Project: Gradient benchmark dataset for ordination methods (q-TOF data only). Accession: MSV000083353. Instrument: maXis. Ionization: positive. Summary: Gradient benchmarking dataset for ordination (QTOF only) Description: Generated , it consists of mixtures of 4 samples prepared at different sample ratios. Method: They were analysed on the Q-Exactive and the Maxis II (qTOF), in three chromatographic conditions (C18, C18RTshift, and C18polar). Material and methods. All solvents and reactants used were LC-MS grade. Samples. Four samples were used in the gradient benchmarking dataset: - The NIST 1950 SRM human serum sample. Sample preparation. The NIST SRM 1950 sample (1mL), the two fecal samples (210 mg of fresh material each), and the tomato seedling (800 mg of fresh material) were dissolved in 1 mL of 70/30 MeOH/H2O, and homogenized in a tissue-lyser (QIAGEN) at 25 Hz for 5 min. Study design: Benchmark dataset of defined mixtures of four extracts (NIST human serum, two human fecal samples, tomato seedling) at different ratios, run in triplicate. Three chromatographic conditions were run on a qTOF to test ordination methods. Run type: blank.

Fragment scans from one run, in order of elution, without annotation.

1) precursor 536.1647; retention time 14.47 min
    m/z (Th)       height
=========================
     147.064         0.07
     149.042         0.08
     167.057         0.36
     223.068         0.08
     224.066         0.08
     225.043         0.08
     239.097         0.10
     281.048         0.13
     282.279         0.12
     299.061         1.00
     300.062         0.27
     301.060         0.17
     344.979         0.18
     345.984         0.06
     346.979         0.07
     359.030         0.08
     415.036         0.12
     416.034         0.08

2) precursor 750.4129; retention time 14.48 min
    m/z (Th)       height
=========================
     113.062         0.03
     123.042         0.05
     148.996         0.03
     191.070         0.03
     203.104         0.04
     309.092         0.03
     521.210         0.03
     560.676         0.02
     577.435         0.03
     693.345         0.04
     694.380         0.03
     695.351         0.03
     709.288         0.06
     709.380         1.00
     710.382         0.50
     711.376         0.63
     712.384         0.21

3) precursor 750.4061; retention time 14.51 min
    m/z (Th)       height
=========================
     123.043         0.03
     197.076         0.02
     407.232         0.02
     693.347         0.05
     709.132         0.02
     709.379         1.00
     710.281         0.02
     710.381         0.36
     711.380         0.49
     712.383         0.09

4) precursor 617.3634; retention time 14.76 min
    m/z (Th)       height
=========================
     123.079         0.30
     173.139         0.19
     176.993         0.18
     219.170         1.00
     313.283         0.18
     334.108         0.19
     336.122         0.23
     455.995         0.24
     475.992         0.34
     477.953         0.22
     540.010         0.77
     558.020         0.54
     615.600         0.20

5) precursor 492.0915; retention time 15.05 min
    m/z (Th)       height
=========================
     193.001         0.07
     209.015         0.05
     211.059         0.06
     223.062         0.21
     225.042         1.00
     226.047         0.20
     227.044         0.29
     265.112         0.06
     299.056         0.09
     490.348         0.06

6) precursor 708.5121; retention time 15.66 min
    m/z (Th)       height
=========================
     134.979         0.05
     383.141         0.06
     439.205         0.23
     440.209         0.05
     495.264         1.00
     496.269         0.35
     497.281         0.06
     551.325         0.94
     552.328         0.33
     553.340         0.06
     595.470         0.02
     607.300         0.04
     607.391         0.73
     608.395         0.44
     609.387         0.08
     663.454         0.38
     664.455         0.20
     665.456         0.05

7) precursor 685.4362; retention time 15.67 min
    m/z (Th)       height
=========================
     685.435         1.00

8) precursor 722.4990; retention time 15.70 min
    m/z (Th)       height
=========================
     439.202         0.04
     495.263         0.21
     496.275         0.04
     551.326         0.22
     552.329         0.05
     607.393         0.12
     608.392         0.06
     609.383         0.02
     663.451         0.05
     664.460         0.02
     685.434         1.00
     686.427         0.04

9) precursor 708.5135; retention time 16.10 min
    m/z (Th)       height
=========================
     253.103         0.08
     307.104         0.06
     439.202         0.19
     495.263         0.94
     496.264         0.37
     497.277         0.07
     551.327         1.00
     552.332         0.38
     553.339         0.08
     597.491         0.11
     598.489         0.06
     607.334         0.10
     607.391         0.69
     608.394         0.40
     609.389         0.09
     663.453         0.49
     664.464         0.18
     665.458         0.09

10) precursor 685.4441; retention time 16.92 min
    m/z (Th)       height
=========================
     153.049         0.01
     193.080         0.01
     685.436         1.00
